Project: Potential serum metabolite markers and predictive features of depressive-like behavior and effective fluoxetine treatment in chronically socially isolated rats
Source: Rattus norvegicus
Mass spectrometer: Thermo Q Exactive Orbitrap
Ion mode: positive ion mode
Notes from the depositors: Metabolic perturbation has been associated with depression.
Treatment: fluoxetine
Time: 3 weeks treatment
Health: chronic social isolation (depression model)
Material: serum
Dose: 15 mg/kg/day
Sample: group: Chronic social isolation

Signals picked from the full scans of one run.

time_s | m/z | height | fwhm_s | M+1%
923 | 140.0104 | 2.0e4 | 43 | -
926 | 189.1343 | 1.4e6 | 13 | -
926 | 200.9961 | 2.3e4 | 151 | -
926 | 139.0975 | 2.0e4 | 26 | -
929 | 168.0765 | 2.2e5 | 30 | -
929 | 259.1393 | 2.1e5 | 13 | -
929 | 244.1285 | 7.1e4 | 13 | -
929 | 232.1650 | 6.7e4 | 13 | -
929 | 303.1654 | 2.6e4 | 13 | -
932 | 288.2022 | 1.2e6 | 13 | 12
932 | 144.9818 | 6.8e5 | 13 | -
932 | 146.9801 | 3.0e5 | 53 | -
932 | 70.0651 | 1.9e5 | 49 | -
932 | 215.1133 | 1.2e5 | 13 | -
932 | 189.0729 | 5.6e4 | 105 | -
932 | 413.2647 | 2.8e4 | 92 | -
932 | 103.9550 | 2.4e4 | 40 | -
932 | 165.0468 | 2.0e4 | 52 | -
932 | 169.0420 | 2.0e4 | 43 | -
936 | 175.1439 | 1.0e5 | 13 | -
936 | 393.2967 | 6.4e4 | 102 | -
936 | 202.1545 | 4.3e4 | 30 | -
936 | 107.9666 | 3.1e4 | 33 | -
936 | 201.9905 | 2.4e4 | 112 | -
936 | 82.0651 | 2.0e4 | 26 | -
939 | 90.0548 | 1.5e6 | 128 | -
939 | 76.0392 | 2.6e5 | 16 | -
939 | 246.1442 | 2.5e5 | 17 | -
939 | 286.1753 | 1.2e5 | 26 | -
939 | 196.1805 | 1.1e5 | 13 | -
939 | 198.1233 | 2.3e4 | 26 | -
939 | 152.9946 | 2.0e4 | 56 | -
942 | 304.1607 | 5.9e5 | 13 | -
942 | 210.1208 | 1.7e5 | 16 | -
942 | 145.9852 | 3.3e4 | 46 | -
946 | 60.0446 | 2.4e5 | 23 | -
946 | 170.1284 | 7.6e4 | 16 | -
946 | 153.1019 | 4.9e4 | 13 | -
946 | 171.1125 | 4.4e4 | 16 | -
949 | 203.1387 | 1.2e6 | 13 | 10
949 | 205.1542 | 1.2e5 | 16 | -
949 | 299.1339 | 8.3e4 | 10 | -
949 | 147.1124 | 8.2e4 | 23 | -
949 | 164.9203 | 7.7e4 | 20 | -
949 | 140.1067 | 5.7e4 | 16 | -
949 | 142.9383 | 4.7e4 | 16 | -
949 | 307.1604 | 2.9e4 | 13 | -
949 | 172.1327 | 2.2e4 | 26 | -
949 | 145.0969 | 2.1e4 | 66 | -
952 | 171.0897 | 2.0e5 | 13 | -
952 | 205.1178 | 1.8e5 | 13 | -
952 | 170.0998 | 1.3e5 | 13 | -
952 | 125.0838 | 4.3e4 | 16 | -
952 | 232.1286 | 3.5e4 | 16 | -
952 | 272.1598 | 2.7e4 | 20 | -
952 | 124.0825 | 2.7e4 | 23 | -
956 | 276.1547 | 1.0e6 | 13 | 11
956 | 192.0739 | 7.8e5 | 16 | 7
956 | 119.1177 | 6.3e5 | 16 | 5
956 | 204.1339 | 3.0e5 | 13 | -
956 | 109.0758 | 2.1e5 | 20 | -
956 | 144.1129 | 1.5e5 | 13 | -
956 | 214.0558 | 1.4e5 | 13 | -
956 | 211.1161 | 1.2e5 | 23 | -
956 | 126.1024 | 1.1e5 | 16 | -
956 | 190.1313 | 6.3e4 | 23 | -
956 | 222.1485 | 1.9e4 | 36 | -
959 | 104.0704 | 3.9e5 | 329 | -
959 | 76.0392 | 2.6e5 | 49 | -
959 | 208.1804 | 1.5e5 | 13 | -
959 | 125.9858 | 2.3e4 | 102 | -
959 | 92.0366 | 2.0e4 | 33 | -
962 | 93.0438 | 1.0e5 | 13 | -
962 | 238.1113 | 6.8e4 | 177 | -
962 | 81.0471 | 4.4e4 | 92 | -
962 | 238.1543 | 3.6e4 | 13 | -
962 | 294.2267 | 3.3e4 | 237 | -
962 | 139.1227 | 2.0e4 | 128 | -
965 | 125.0150 | 4.5e5 | 52 | -
965 | 141.1132 | 3.5e5 | 42 | -
965 | 102.1276 | 1.6e5 | 930 | -
965 | 256.2992 | 1.2e5 | 310 | -
965 | 156.0543 | 1.0e5 | 13 | -
965 | 83.0684 | 9.3e4 | 23 | -
965 | 83.0802 | 8.1e4 | 46 | -
965 | 159.1127 | 6.7e4 | 13 | -
965 | 328.3201 | 6.2e4 | 292 | -
965 | 239.1482 | 5.8e4 | 359 | -
965 | 136.0755 | 5.8e4 | 276 | -
965 | 222.0676 | 4.3e4 | 187 | -
965 | 257.3024 | 4.0e4 | 16 | -
965 | 236.0832 | 3.7e4 | 247 | -
965 | 238.0671 | 3.4e4 | 19 | -
965 | 127.0499 | 2.7e4 | 85 | -
965 | 152.1068 | 2.1e4 | 89 | -
965 | 180.1016 | 2.1e4 | 49 | -
969 | 93.0445 | 1.1e6 | 10 | -
969 | 187.0694 | 7.9e5 | 16 | -
969 | 164.0905 | 7.2e5 | 13 | -
969 | 84.0572 | 6.8e5 | 230 | -
969 | 311.1450 | 6.7e5 | 13 | -
969 | 111.0680 | 5.0e5 | 13 | -
969 | 111.0550 | 4.6e5 | 20 | -
969 | 241.0990 | 4.4e5 | 887 | -
969 | 200.0401 | 4.2e5 | 23 | -
969 | 117.0755 | 3.9e5 | 13 | -
969 | 60.0445 | 3.2e5 | 33 | -
969 | 112.0866 | 3.2e5 | 13 | -
969 | 82.0519 | 2.6e5 | 13 | -
969 | 117.0818 | 2.5e5 | 13 | -
969 | 333.1269 | 2.5e5 | 16 | -
969 | 320.1561 | 2.5e5 | 10 | -
969 | 218.1492 | 2.3e5 | 16 | -
969 | 256.0007 | 2.1e5 | 13 | -
969 | 224.0512 | 2.1e5 | 13 | -
969 | 138.0658 | 1.8e5 | 13 | -
969 | 139.0499 | 1.7e5 | 13 | -
969 | 160.0965 | 1.4e5 | 213 | -
969 | 134.0710 | 1.3e5 | 13 | -
969 | 333.1146 | 1.1e5 | 13 | -
969 | 342.1381 | 1.1e5 | 16 | -
969 | 365.0643 | 1.0e5 | 16 | -
969 | 107.0602 | 8.7e4 | 16 | -
969 | 139.0863 | 5.2e4 | 29 | -
969 | 240.0284 | 5.0e4 | 13 | -
969 | 141.1019 | 4.4e4 | 23 | -
969 | 150.0912 | 4.2e4 | 13 | -
969 | 121.0393 | 4.1e4 | 13 | -
969 | 198.0037 | 3.8e4 | 20 | -
969 | 270.0164 | 3.8e4 | 19 | -
969 | 182.0089 | 3.4e4 | 138 | -
969 | 173.1281 | 3.0e4 | 46 | -
969 | 133.0629 | 2.7e4 | 59 | -
969 | 212.0946 | 2.7e4 | 23 | -
969 | 154.0860 | 2.7e4 | 234 | -
972 | 171.1377 | 5.4e4 | 210 | -
972 | 141.0656 | 4.6e4 | 62 | -
972 | 230.2110 | 4.5e4 | 567 | -
972 | 355.1087 | 4.5e4 | 16 | -
972 | 279.1542 | 3.9e4 | 16 | -
972 | 136.0866 | 3.9e4 | 20 | -
972 | 194.0321 | 3.8e4 | 16 | -
972 | 520.5074 | 3.4e4 | 52 | -
972 | 196.1256 | 3.4e4 | 128 | -
972 | 137.0707 | 3.4e4 | 263 | -
972 | 149.0708 | 2.6e4 | 158 | -
972 | 174.1120 | 2.5e4 | 141 | -
972 | 298.1862 | 2.4e4 | 29 | -
972 | 277.2001 | 2.3e4 | 49 | -
972 | 123.0913 | 2.3e4 | 154 | -
975 | 120.0653 | 3.1e5 | 62 | -
975 | 289.1495 | 8.9e4 | 20 | -
975 | 377.0909 | 5.7e4 | 16 | -
975 | 387.0458 | 4.3e4 | 16 | -
975 | 352.3200 | 3.7e4 | 280 | -
975 | 178.0859 | 3.1e4 | 42 | -
978 | 60.0558 | 3.2e5 | 10 | -
978 | 262.1390 | 8.1e4 | 13 | -
982 | 90.0548 | 1.3e6 | 36 | -
982 | 114.0660 | 7.4e5 | 33 | -
982 | 116.1067 | 1.3e5 | 33 | -
982 | 260.1708 | 8.6e4 | 23 | -
982 | 178.0706 | 7.5e4 | 234 | -
982 | 115.5966 | 3.5e4 | 13 | -
985 | 84.0806 | 1.0e6 | 46 | -
985 | 74.0600 | 5.6e5 | 33 | -
985 | 130.1588 | 5.6e5 | 59 | -
985 | 61.0286 | 1.9e5 | 273 | -
985 | 83.0518 | 1.2e5 | 46 | -
985 | 318.2014 | 1.1e5 | 13 | -
985 | 240.1055 | 9.3e4 | 375 | -
985 | 253.1286 | 5.9e4 | 13 | -
985 | 91.0946 | 4.4e4 | 745 | -
985 | 172.1520 | 4.2e4 | 92 | -
985 | 85.0395 | 2.0e4 | 30 | -
988 | 523.3410 | 8.8e5 | 10 | -
988 | 114.1024 | 4.7e5 | 16 | -
988 | 157.1081 | 3.3e5 | 16 | -
988 | 371.2114 | 3.2e5 | 16 | -
988 | 131.1288 | 2.6e5 | 16 | -
988 | 67.0417 | 2.3e5 | 106 | -
988 | 275.0428 | 1.8e5 | 16 | -
988 | 207.1085 | 1.8e5 | 16 | -
988 | 122.0841 | 1.7e5 | 20 | -
988 | 179.0894 | 1.5e5 | 16 | -
988 | 270.0639 | 1.3e5 | 13 | -
988 | 83.0685 | 1.3e5 | 16 | -
988 | 292.1967 | 1.2e5 | 20 | -
988 | 180.0733 | 1.1e5 | 16 | -
988 | 223.1434 | 9.8e4 | 10 | -
988 | 83.0527 | 9.4e4 | 23 | -
988 | 857.1241 | 8.9e4 | 13 | -
988 | 73.0629 | 8.3e4 | 13 | -
988 | 74.0230 | 7.7e4 | 13 | -
988 | 251.1848 | 6.5e4 | 132 | -
988 | 222.0852 | 5.8e4 | 23 | -
988 | 133.0964 | 5.6e4 | 10 | -
988 | 163.0304 | 5.2e4 | 46 | -
988 | 155.0812 | 4.6e4 | 26 | -
988 | 167.0447 | 4.4e4 | 174 | -
